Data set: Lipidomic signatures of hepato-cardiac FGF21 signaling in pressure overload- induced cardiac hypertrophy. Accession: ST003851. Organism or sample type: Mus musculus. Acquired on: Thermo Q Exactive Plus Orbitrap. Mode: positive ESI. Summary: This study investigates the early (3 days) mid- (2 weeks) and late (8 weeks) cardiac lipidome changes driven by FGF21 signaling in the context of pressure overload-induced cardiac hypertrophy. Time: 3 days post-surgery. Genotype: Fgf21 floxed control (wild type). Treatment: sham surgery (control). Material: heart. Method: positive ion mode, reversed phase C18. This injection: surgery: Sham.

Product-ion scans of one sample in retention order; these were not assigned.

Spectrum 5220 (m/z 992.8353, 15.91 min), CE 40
88.113:1.00

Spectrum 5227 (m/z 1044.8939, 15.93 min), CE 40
88.113:1.00

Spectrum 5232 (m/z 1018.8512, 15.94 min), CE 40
88.113:1.00

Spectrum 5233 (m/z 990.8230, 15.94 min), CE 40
79.055:0.49;
81.071:0.55;
88.113:1.00;
91.055:0.41;
95.086:0.45;
102.128:0.41;
145.103:0.30;
325.944:0.31;
388.465:0.31;
593.629:0.32;
635.428:0.38

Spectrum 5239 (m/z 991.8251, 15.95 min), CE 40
79.055:0.44;
79.069:0.33;
81.070:0.72;
84.082:0.49;
88.113:1.00;
93.071:0.32;
102.128:0.75;
184.072:0.29;
362.245:0.33;
466.994:0.35;
523.814:0.34;
547.453:0.32;
613.641:0.36

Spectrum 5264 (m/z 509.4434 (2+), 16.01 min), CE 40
71.086:0.05;
81.070:0.27;
84.081:0.15;
88.112:0.05;
95.086:0.05;
102.092:0.42;
123.117:0.24;
311.294:0.56;
312.297:0.06;
368.351:0.46;
369.355:0.04;
509.443:1.00;
568.458:0.15;
707.591:0.04

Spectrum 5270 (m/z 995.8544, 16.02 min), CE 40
88.113:1.00;
89.116:0.08

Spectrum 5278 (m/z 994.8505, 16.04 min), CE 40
88.113:1.00

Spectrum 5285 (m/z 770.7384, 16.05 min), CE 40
57.071:0.22;
60.082:0.26;
67.055:0.38;
81.070:0.38;
88.112:0.73;
95.086:0.41;
102.128:0.35;
118.016:0.19;
255.012:0.20;
270.279:0.24;
490.496:0.33;
508.508:0.76;
566.052:0.24;
770.735:1.00

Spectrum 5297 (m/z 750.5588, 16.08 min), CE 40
88.113:1.00

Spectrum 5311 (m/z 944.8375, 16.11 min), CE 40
88.113:1.00

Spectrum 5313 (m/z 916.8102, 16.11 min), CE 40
67.055:0.54;
74.097:0.74;
81.070:0.52;
88.112:0.68;
95.080:0.39;
95.086:0.64;
116.114:0.35;
135.116:0.38;
167.102:0.36;
168.963:0.36;
176.075:0.61;
227.743:0.46;
264.267:1.00

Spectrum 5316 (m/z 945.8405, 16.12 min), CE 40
88.113:1.00;
89.116:0.09

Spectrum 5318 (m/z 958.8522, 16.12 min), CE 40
74.097:0.07;
85.102:0.16;
102.128:1.00

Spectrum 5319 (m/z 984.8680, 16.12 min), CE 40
85.102:0.16;
102.128:1.00

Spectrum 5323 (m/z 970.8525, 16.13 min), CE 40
88.113:1.00

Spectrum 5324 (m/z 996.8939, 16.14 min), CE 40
88.113:1.00

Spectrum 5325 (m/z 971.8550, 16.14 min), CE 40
88.113:1.00;
89.116:0.09

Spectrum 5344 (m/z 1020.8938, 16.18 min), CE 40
88.113:1.00

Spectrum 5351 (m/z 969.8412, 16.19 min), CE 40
67.055:0.42;
74.097:0.38;
77.908:0.33;
79.055:0.40;
81.070:0.42;
88.112:1.00;
91.055:0.38;
102.128:0.62;
159.930:0.39;
169.833:0.34;
366.701:0.38;
557.848:0.51;
616.769:0.53;
638.860:0.37

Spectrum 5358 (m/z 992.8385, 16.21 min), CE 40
79.055:0.36;
81.070:0.46;
85.102:0.37;
88.113:1.00;
91.055:0.47;
93.070:0.48;
95.086:0.47;
102.128:0.45;
244.181:0.30;
427.994:0.26

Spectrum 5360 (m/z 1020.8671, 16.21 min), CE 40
88.113:1.00

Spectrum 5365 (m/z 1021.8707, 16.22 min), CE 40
88.113:1.00;
89.116:0.08

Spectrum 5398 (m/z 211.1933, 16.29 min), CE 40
88.113:1.00

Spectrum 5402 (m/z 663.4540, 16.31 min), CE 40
57.071:0.41;
59.061:0.06;
88.113:0.07;
91.055:0.08;
147.117:0.07;
251.047:0.15;
327.077:1.00;
383.140:0.65;
439.202:0.79;
495.264:0.52;
551.327:0.62;
607.391:0.49;
663.455:0.13

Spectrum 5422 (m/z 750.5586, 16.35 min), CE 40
88.113:1.00

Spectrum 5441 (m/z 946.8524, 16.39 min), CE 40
88.113:1.00

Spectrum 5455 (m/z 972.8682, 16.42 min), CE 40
88.113:1.00

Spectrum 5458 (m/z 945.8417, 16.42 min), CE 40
95.086:0.96;
331.161:0.85;
583.015:1.00;
675.783:0.94;
801.958:1.00

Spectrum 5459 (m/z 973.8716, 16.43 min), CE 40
88.113:1.00;
89.116:0.08

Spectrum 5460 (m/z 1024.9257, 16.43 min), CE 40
88.113:1.00

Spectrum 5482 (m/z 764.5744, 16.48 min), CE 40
60.082:0.09;
102.128:1.00

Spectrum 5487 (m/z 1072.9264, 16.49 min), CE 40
88.112:0.83;
102.128:1.00;
145.121:0.48;
418.810:0.57;
464.756:0.53

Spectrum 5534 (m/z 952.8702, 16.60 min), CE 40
67.055:0.43;
81.071:0.53;
85.102:0.34;
88.113:1.00;
91.055:0.40;
95.086:0.87;
651.533:0.63;
801.705:0.40;
840.498:0.45

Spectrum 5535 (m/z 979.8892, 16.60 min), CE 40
79.055:0.64;
81.071:0.70;
88.112:1.00;
95.086:0.51;
102.128:0.97;
169.807:0.56;
216.964:0.57;
480.233:0.78;
563.227:0.61;
634.581:0.88;
844.137:0.63;
888.628:0.57;
972.660:0.63

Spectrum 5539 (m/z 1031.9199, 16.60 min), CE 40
79.055:0.43;
81.070:1.00;
93.070:0.44;
95.086:0.51;
102.128:0.48;
105.070:0.46;
130.895:0.42;
282.137:0.41;
341.015:0.44;
648.921:0.44;
833.192:0.41;
883.918:0.43;
955.771:0.41;
968.511:0.45

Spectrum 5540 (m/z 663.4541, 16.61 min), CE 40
57.071:0.45;
59.061:0.06;
88.113:0.09;
91.054:0.06;
147.116:0.06;
251.045:0.14;
327.077:1.00;
383.140:0.88;
439.202:0.84;
495.264:0.65;
551.327:0.80;
551.408:0.06;
607.390:0.65;
663.449:0.14

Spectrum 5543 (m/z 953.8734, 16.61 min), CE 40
71.086:0.76;
81.070:0.72;
88.112:0.76;
95.086:0.96;
160.113:0.83;
248.173:0.75;
833.111:1.00

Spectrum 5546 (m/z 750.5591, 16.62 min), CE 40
88.113:1.00

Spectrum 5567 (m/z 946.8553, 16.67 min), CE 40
67.055:0.64;
69.071:0.41;
79.055:0.66;
81.070:0.72;
88.113:1.00;
91.055:0.37;
91.069:0.37;
95.086:0.62;
102.128:0.44;
601.521:0.42;
647.589:0.47;
648.607:0.35;
742.495:0.41;
775.026:0.35

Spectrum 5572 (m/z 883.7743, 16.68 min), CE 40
95.085:0.11;
257.937:0.09;
360.747:0.12;
503.931:0.11;
749.885:0.10;
883.767:1.00

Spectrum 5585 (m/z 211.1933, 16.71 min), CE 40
88.113:1.00

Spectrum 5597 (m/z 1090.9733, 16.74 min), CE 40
85.102:0.21;
88.113:0.20;
102.128:1.00

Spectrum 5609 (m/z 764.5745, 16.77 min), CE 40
60.082:0.09;
102.128:1.00

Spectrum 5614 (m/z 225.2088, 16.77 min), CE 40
60.082:0.07;
88.113:0.22;
102.128:1.00

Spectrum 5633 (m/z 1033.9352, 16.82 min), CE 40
81.070:0.61;
88.113:1.00;
95.086:0.41;
107.086:0.37;
178.019:0.37;
257.283:0.48;
523.396:0.48;
688.638:0.54

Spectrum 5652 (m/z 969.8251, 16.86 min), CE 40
69.070:0.02;
71.086:0.02;
81.070:0.02;
95.074:0.02;
95.086:0.02;
145.937:0.02;
969.819:1.00

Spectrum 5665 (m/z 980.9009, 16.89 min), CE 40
88.113:1.00;
102.128:0.51;
280.867:0.40;
346.271:0.37;
536.161:0.34;
898.813:0.39

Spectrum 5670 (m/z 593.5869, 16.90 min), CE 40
57.034:0.27;
57.071:0.62;
59.061:0.50;
71.086:0.51;
88.112:0.46;
90.070:0.25;
102.129:0.40;
310.310:1.00;
520.801:0.27

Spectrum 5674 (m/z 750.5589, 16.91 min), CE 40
88.113:1.00

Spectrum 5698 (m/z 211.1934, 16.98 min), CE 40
88.113:1.00

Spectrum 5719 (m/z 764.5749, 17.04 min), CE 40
60.082:0.07;
102.128:1.00

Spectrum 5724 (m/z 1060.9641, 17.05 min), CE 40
88.113:1.00;
102.128:0.69;
133.140:0.53;
320.329:0.48;
413.940:0.58;
446.697:0.54

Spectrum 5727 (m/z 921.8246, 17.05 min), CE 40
67.055:0.06;
85.101:0.05;
88.113:0.09;
92.025:0.05;
145.965:0.04;
606.561:0.06;
842.281:0.05;
921.819:1.00

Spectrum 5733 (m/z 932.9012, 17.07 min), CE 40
102.128:1.00;
113.935:0.61;
379.825:0.57;
634.867:0.70

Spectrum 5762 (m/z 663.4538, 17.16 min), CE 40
57.071:0.37;
59.061:0.08;
88.113:0.06;
102.128:0.05;
147.116:0.08;
233.036:0.05;
251.047:0.13;
327.077:1.00;
383.140:0.65;
439.202:0.74;
495.265:0.59;
551.327:0.63;
607.390:0.48;
663.453:0.14

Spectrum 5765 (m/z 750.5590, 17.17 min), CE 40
88.113:1.00

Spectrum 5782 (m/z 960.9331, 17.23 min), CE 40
69.071:0.59;
88.113:1.00;
95.086:0.61;
347.680:0.50;
661.607:0.91

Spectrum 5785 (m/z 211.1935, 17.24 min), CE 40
88.113:1.00

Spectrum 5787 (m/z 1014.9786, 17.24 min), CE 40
88.113:1.00;
659.597:0.06;
687.627:0.13;
715.660:0.05

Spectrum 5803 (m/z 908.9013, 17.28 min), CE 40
88.113:1.00;
98.894:0.31;
102.128:0.50;
154.921:0.29;
155.192:0.31;
234.846:0.32;
243.122:0.31;
489.566:0.28;
501.663:0.28;
571.390:0.31;
607.567:0.50

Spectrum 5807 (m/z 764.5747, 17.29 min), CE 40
60.082:0.08;
102.128:1.00

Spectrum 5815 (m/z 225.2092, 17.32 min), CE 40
60.082:0.07;
88.113:0.22;
102.128:1.00

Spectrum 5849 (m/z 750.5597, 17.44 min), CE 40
88.113:1.00

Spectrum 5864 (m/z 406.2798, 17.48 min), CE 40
60.082:0.34;
74.097:0.08;
88.113:1.00;
102.128:0.24

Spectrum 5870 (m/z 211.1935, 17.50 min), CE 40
88.113:1.00

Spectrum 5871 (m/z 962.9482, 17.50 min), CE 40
88.113:1.00;
102.128:0.45;
180.005:0.41;
783.525:0.47

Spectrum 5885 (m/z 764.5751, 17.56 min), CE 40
60.082:0.09;
102.128:1.00

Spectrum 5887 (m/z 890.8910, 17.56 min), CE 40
71.086:0.06;
95.086:0.04;
311.294:1.00;
606.618:0.08;
890.886:0.68

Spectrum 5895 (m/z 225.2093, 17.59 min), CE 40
60.082:0.06;
88.113:0.22;
102.128:1.00

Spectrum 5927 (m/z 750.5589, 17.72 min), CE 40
88.113:1.00

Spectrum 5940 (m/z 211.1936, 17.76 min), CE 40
88.113:1.00

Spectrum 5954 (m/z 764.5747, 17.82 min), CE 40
60.082:0.10;
102.128:1.00

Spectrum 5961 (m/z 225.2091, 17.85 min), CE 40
60.082:0.08;
88.113:0.22;
102.128:1.00

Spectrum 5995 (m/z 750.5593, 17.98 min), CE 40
88.113:1.00

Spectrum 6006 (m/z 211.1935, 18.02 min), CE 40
88.113:1.00

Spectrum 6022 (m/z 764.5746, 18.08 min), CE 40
60.082:0.09;
102.128:1.00

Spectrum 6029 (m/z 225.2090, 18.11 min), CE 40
60.082:0.07;
88.113:0.21;
102.128:1.00

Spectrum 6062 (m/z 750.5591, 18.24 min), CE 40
88.113:1.00

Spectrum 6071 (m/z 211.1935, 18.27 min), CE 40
88.113:1.00

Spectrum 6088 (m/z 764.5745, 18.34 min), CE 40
60.082:0.08;
102.128:1.00

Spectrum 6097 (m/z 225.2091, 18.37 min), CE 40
60.082:0.07;
88.113:0.21;
102.128:1.00

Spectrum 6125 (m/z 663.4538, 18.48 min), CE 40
57.071:0.42;
59.061:0.08;
88.113:0.09;
102.128:0.06;
147.117:0.07;
251.047:0.18;
327.077:1.00;
327.117:0.05;
383.140:0.85;
439.201:0.69;
495.265:0.58;
551.327:0.80;
607.391:0.62;
663.455:0.11

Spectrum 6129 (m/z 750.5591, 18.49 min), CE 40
88.113:1.00

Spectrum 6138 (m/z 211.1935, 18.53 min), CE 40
88.113:1.00

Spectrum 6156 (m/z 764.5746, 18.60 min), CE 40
60.082:0.09;
102.128:1.00

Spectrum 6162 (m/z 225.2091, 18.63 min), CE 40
60.082:0.06;
88.113:0.20;
102.128:1.00

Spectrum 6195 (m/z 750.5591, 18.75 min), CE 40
88.113:1.00

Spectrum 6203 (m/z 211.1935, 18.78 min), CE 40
88.113:1.00

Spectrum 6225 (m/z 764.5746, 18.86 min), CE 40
60.082:0.08;
102.128:1.00

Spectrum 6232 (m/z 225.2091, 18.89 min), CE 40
60.082:0.07;
88.113:0.22;
102.128:1.00

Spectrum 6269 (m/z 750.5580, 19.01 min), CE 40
88.113:1.00;
125.000:0.05

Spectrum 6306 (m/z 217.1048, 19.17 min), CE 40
80.948:0.79;
84.081:0.06;
90.977:0.13;
217.104:1.00

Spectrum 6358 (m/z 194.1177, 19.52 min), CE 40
58.066:0.22;
107.049:0.10;
133.065:0.03;
134.096:0.04;
135.044:0.77;
176.107:0.04;
194.117:1.00
